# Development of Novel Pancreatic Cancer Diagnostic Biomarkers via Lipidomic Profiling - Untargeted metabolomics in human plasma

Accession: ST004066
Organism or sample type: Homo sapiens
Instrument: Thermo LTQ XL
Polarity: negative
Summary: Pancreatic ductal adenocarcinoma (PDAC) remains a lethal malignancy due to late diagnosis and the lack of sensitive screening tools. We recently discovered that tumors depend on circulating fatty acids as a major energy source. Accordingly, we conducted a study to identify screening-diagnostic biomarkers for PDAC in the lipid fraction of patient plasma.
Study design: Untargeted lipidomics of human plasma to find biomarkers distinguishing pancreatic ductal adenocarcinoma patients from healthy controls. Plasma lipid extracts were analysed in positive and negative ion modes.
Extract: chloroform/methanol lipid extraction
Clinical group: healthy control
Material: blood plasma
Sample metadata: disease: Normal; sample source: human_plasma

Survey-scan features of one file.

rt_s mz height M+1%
421 233.2 8.5e3 -
423 155.0 1.0e4 -
426 802.6 1.9e5 47
433 746.5 1.6e4 -
435 187.1 3.5e4 -
435 201.1 2.9e4 -
435 215.2 2.7e4 -
435 159.1 2.3e4 -
435 138.0 2.2e4 -
436 229.2 3.8e4 -
438 852.6 2.7e4 -
443 722.5 2.4e5 44
443 764.5 2.9e4 -
444 439.4 2.4e4 -
447 395.4 5.8e4 -
447 409.4 5.2e4 -
447 828.6 5.0e4 -
447 423.4 4.7e4 -
447 327.3 4.3e4 -
447 437.4 4.1e4 -
448 113.0 7.3e5 -
448 748.5 2.4e5 46
448 381.4 6.4e4 -
448 299.3 4.5e4 -
448 285.2 4.3e4 -
448 313.3 4.2e4 -
448 243.2 4.1e4 -
448 257.2 4.0e4 -
448 91.0 4.0e4 -
448 229.2 3.9e4 -
448 271.2 3.9e4 -
448 243.2 3.7e4 -
448 341.3 3.6e4 -
448 355.3 3.5e4 -
448 187.1 3.4e4 -
448 453.4 3.2e4 -
448 369.3 2.8e4 -
448 698.5 4.1e4 -
452 293.2 1.9e4 -
453 229.2 3.7e4 -
453 201.1 3.4e4 -
453 215.2 2.9e4 -
456 812.6 2.1e4 -
458 775.6 7.5e4 51
460 778.6 1.4e4 -
462 878.6 2.0e4 -
466 804.6 1.3e5 46
466 115.8 9.7e3 -
474 854.6 8.3e4 45
474 155.0 1.1e4 -
479 250.1 1.4e5 14
487 830.6 1.1e5 52
496 173.1 8.9e4 -
496 243.2 3.8e4 -
496 215.2 3.7e4 -
499 173.1 1.0e5 -
499 201.1 5.2e4 -
499 181.0 2.2e4 -
505 750.5 3.9e4 43
509 173.1 8.3e4 -
509 856.6 4.7e4 44
509 239.1 1.7e4 -
516 173.1 9.5e4 -
516 201.1 5.6e4 -
518 173.1 1.1e5 -
518 159.1 4.9e4 -
518 215.2 4.7e4 -
518 145.1 4.2e4 -
518 293.2 2.4e4 -
519 243.2 4.4e4 -
520 201.1 5.5e4 -
520 327.3 2.3e4 -
520 103.0 2.1e4 -
522 173.1 1.1e5 -
522 187.1 7.0e4 -
522 181.0 3.0e4 -
522 313.3 2.6e4 -
522 131.1 2.5e4 -
522 341.3 2.1e4 -
529 803.6 6.1e4 45
533 159.1 2.6e4 -
535 91.0 2.1e4 -
540 829.6 3.0e4 54
540 833.6 2.1e4 -
544 832.6 4.1e4 -
547 855.7 2.9e4 59
547 159.1 2.6e4 -
547 239.1 1.8e4 -
548 251.1 1.7e4 -
550 638.6 2.0e4 -
554 138.0 3.2e4 -
554 159.1 3.5e4 -
563 201.1 5.5e4 -
567 157.0 2.9e4 -
567 139.0 2.2e4 -
568 130.0 3.9e4 -
582 243.2 4.7e4 -
586 187.1 3.9e4 -
586 243.2 5.0e4 -
591 201.1 6.1e4 -
